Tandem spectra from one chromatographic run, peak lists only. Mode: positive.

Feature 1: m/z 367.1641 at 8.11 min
strong (>30%): 163.016 219.122 241.078 323.109 348.162 349.060
medium (5-30%): 220.045 283.047 310.994 324.144 328.072 338.010 347.054 350.105

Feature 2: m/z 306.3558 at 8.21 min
strong (>30%): 204.120 288.149
medium (5-30%): 205.084 222.123 232.210 264.131 278.227 289.089
weak (<5%): 150.083 162.055 186.144 233.052 248.045 270.200

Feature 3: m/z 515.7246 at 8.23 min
strong (>30%): 290.101 498.221
medium (5-30%): 262.111 291.097 427.182 429.170 484.176 496.185 499.229
weak (<5%): 263.106 292.152 396.220 485.146 486.211

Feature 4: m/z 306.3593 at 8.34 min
strong (>30%): 204.094 278.185 288.164
medium (5-30%): 167.083 203.150 205.153 221.100 222.015 222.180 232.072 259.121 264.120 277.095 287.081

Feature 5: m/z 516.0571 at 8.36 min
strong (>30%): 290.092 370.173 484.192 496.203 498.246 499.190
medium (5-30%): 262.100 342.132 356.152 371.204 482.246 485.183 486.225 497.232

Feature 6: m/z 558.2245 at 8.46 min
strong (>30%): 514.120 515.103
medium (5-30%): 362.119 468.176 469.182 470.174 471.178
weak (<5%): 363.149 472.185 486.088 512.190 513.171 513.606 516.168

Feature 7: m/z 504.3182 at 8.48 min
strong (>30%): 280.104 394.111
medium (5-30%): 281.174 406.007 459.203 460.161 461.104 472.206 474.171 475.082 485.111 486.143 487.115 488.138

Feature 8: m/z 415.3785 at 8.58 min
strong (>30%): 119.108 295.082
medium (5-30%): 120.142 127.031 133.058 247.009 277.024 397.116
weak (<5%): 115.102 151.145 259.049 279.086 360.054 398.141

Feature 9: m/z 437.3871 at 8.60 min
strong (>30%): 303.079
medium (5-30%): 159.136 191.104 203.091 213.011 304.081 383.463 395.129 407.157 408.927 418.201 419.084 419.433 420.162

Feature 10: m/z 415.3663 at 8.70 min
strong (>30%): 119.122
medium (5-30%): 127.018 133.079 247.071 270.031 277.118 279.089 295.055 346.032 360.009 395.162 396.134 397.137 398.094

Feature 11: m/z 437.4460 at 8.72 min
strong (>30%): 303.086 418.152 419.210
medium (5-30%): 304.043 351.172 377.078 392.316 401.254 405.021 407.098 408.163 418.670 420.104 429.109

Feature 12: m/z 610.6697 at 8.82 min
strong (>30%): 290.148 359.199 582.336
medium (5-30%): 262.152 291.142 292.130 360.178 361.209 388.172 564.314 580.196 581.271 583.310 592.245

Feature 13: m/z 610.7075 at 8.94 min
strong (>30%): 262.135 290.132 359.219 582.288
medium (5-30%): 291.109 292.068 331.261 360.295 361.276 376.118 564.124 583.352 584.365 592.271

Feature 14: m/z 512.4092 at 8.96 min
strong (>30%): 412.150 493.151 494.229
medium (5-30%): 258.113 259.078 264.072 413.132 468.188 469.183 470.179 472.079 480.133 495.253 496.108

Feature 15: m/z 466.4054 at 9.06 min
strong (>30%): 258.091 410.167 438.171 448.216 449.199
medium (5-30%): 230.154 243.092 406.197 420.186 421.179 424.196 439.264 447.248 450.096

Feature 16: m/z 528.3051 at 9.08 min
strong (>30%): 428.111 486.133 496.167 509.195 510.225 511.187
medium (5-30%): 399.154 417.107 444.217 457.165 497.238 501.133 509.383 512.050

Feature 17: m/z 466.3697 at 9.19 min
strong (>30%): 438.141 439.170
medium (5-30%): 243.117 258.090 298.110 366.125 382.063 392.111 410.140 440.121 447.154 448.209 449.211 450.175

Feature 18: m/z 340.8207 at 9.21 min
strong (>30%): 155.094 186.229 256.133 257.037 285.074 312.086 313.150 321.115 323.117
medium (5-30%): 200.070 279.059 297.209 322.044 324.064

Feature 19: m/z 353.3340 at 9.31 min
strong (>30%): 324.068 325.084
medium (5-30%): 253.077 281.065 283.076 284.029 285.042 293.080 296.012 297.025 306.024 320.114 326.081 335.132

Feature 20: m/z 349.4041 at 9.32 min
strong (>30%): 264.125 272.897 286.082 292.058 294.991 327.334 330.165 331.150 332.960
medium (5-30%): 263.061 272.054 297.366 324.991 345.115

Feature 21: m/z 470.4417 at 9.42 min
strong (>30%): 258.085 442.179 452.200 453.194
medium (5-30%): 259.095 284.099 343.133 368.165 386.156 424.160 427.207 434.199 435.226 443.184

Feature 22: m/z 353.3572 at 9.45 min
strong (>30%): 296.046 297.031 324.091 325.126 336.082
medium (5-30%): 247.141 252.995 265.096 269.073 274.083 282.999 298.135 308.126 311.181

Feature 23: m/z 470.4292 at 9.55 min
strong (>30%): 258.096 368.182 427.166 442.183 452.215 453.248
medium (5-30%): 259.014 284.104 424.151 426.163 434.161 435.260 443.165 451.333

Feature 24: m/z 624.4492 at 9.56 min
strong (>30%): 252.141 423.167 551.167 569.179 606.233
medium (5-30%): 219.099 234.095 253.149 369.111 441.153 477.247 495.186 552.118 607.279

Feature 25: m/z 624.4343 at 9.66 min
strong (>30%): 234.112 252.145 423.165 551.166 606.275
medium (5-30%): 219.086 253.125 440.236 495.191 569.154 605.133 607.054 607.231 608.081

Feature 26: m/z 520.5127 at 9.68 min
strong (>30%): 184.079 502.297 503.295
medium (5-30%): 315.149 340.123 365.090 373.143 459.129 460.053 473.178 475.229 476.200 501.189 504.268

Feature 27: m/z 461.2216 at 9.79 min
strong (>30%): 305.109
medium (5-30%): 255.156 304.143 306.097 441.239 442.244 444.225
weak (<5%): 246.982 256.111 307.116 401.125 423.344 424.208 443.221

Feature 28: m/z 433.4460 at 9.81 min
strong (>30%): 274.206 302.218 303.224
medium (5-30%): 190.185 218.155 275.236 287.228 304.217 349.200 375.178 415.245
weak (<5%): 219.177 331.163 376.097

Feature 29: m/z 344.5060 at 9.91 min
strong (>30%): 102.119 120.119 244.988 300.333
medium (5-30%): 244.134 246.049 282.272 283.282 287.091 288.074 298.254 301.346 301.716 314.928

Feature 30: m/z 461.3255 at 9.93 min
strong (>30%): 255.186 263.066 305.078 401.101 441.197 442.143 443.217 444.242
medium (5-30%): 306.156 416.249 419.139 425.264 432.259 433.158

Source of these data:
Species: Fungi
Acquired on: amaZon X
Preparation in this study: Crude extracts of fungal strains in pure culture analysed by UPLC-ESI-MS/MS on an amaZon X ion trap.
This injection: material: crude extract of pure fungal culture; setting: root endosphere isolate; method: UPLC-ESI-MS/MS, amaZon X
Dataset: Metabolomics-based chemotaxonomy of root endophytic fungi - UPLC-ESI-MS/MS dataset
